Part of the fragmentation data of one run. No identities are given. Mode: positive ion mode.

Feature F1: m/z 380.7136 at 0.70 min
[136.061, 16]; [162.077, 26]; [188.056, 14]; [192.051, 18]; [206.067, 12]; [234.061, 16]; [252.072, 100].

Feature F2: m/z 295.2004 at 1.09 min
[107.049, 13]; [129.102, 4]; [136.061, 100]; [137.065, 5]; [149.058, 4]; [164.094, 8]; [206.117, 21].

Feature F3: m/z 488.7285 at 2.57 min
[120.080, 100]; [121.085, 8]; [129.064, 6]; [140.082, 5]; [158.091, 5]; [173.055, 6]; [175.118, 9]; [177.102, 15]; [205.097, 6]; [255.144, 33]; [256.147, 5]; [272.171, 12]; [276.132, 8]; [288.081, 8]; [343.208, 28]; [344.212, 6]; [359.120, 7]; [458.237, 15].

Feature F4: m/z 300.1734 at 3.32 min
[70.067, 21]; [86.098, 25]; [141.102, 55]; [142.110, 5]; [156.101, 19]; [157.135, 5]; [169.097, 26]; [180.105, 4]; [201.123, 100]; [202.128, 7]; [229.118, 11]; [263.137, 4].

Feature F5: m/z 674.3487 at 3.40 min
[110.068, 6]; [136.074, 8]; [169.061, 7]; [186.086, 15]; [187.146, 5]; [195.085, 6]; [201.122, 9]; [213.160, 6]; [215.141, 8]; [227.102, 8]; [229.125, 7]; [229.154, 100]; [230.156, 17]; [243.133, 9]; [284.196, 10]; [409.224, 5]; [437.216, 7]; [622.290, 9].

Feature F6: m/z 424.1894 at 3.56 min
[120.080, 4]; [124.075, 17]; [180.101, 100]; [181.105, 9]; [303.170, 13].

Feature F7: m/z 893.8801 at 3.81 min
[337.253, 16]; [462.267, 100]; [463.270, 29]; [464.268, 8]; [480.277, 40]; [481.280, 12]; [498.288, 26]; [499.292, 9]; [516.299, 4].

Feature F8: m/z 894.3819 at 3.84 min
[337.251, 16]; [462.267, 100]; [463.270, 28]; [464.269, 9]; [480.277, 38]; [481.280, 13]; [498.288, 26]; [499.291, 9]; [516.299, 5].

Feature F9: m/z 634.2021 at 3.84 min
[518.225, 4]; [536.235, 100]; [537.238, 32]; [538.236, 11]; [554.245, 8].

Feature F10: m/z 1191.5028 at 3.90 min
[337.254, 9]; [462.267, 100]; [463.270, 27]; [464.269, 9]; [480.279, 66]; [481.280, 14]; [482.276, 5]; [498.288, 56]; [499.292, 12]; [500.291, 6]; [516.300, 10]; [1013.581, 11]; [1014.585, 5]; [1031.591, 9]; [1032.599, 6]; [1111.544, 5].

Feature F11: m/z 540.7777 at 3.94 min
[72.081, 5]; [86.098, 15]; [120.079, 13]; [136.074, 8]; [137.055, 5]; [148.003, 100]; [177.102, 14]; [186.088, 6]; [205.098, 5]; [279.148, 5]; [484.251, 10]; [502.261, 26]; [503.262, 15]; [520.263, 18]; [521.269, 6]; [524.237, 6]; [538.289, 27]; [538.797, 13].

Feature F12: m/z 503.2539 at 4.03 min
[107.048, 6]; [138.091, 22]; [154.086, 4]; [260.127, 16]; [272.128, 100]; [273.131, 18]; [366.170, 19]; [367.172, 5].

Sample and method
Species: Mus musculus
Instrument: impact
Study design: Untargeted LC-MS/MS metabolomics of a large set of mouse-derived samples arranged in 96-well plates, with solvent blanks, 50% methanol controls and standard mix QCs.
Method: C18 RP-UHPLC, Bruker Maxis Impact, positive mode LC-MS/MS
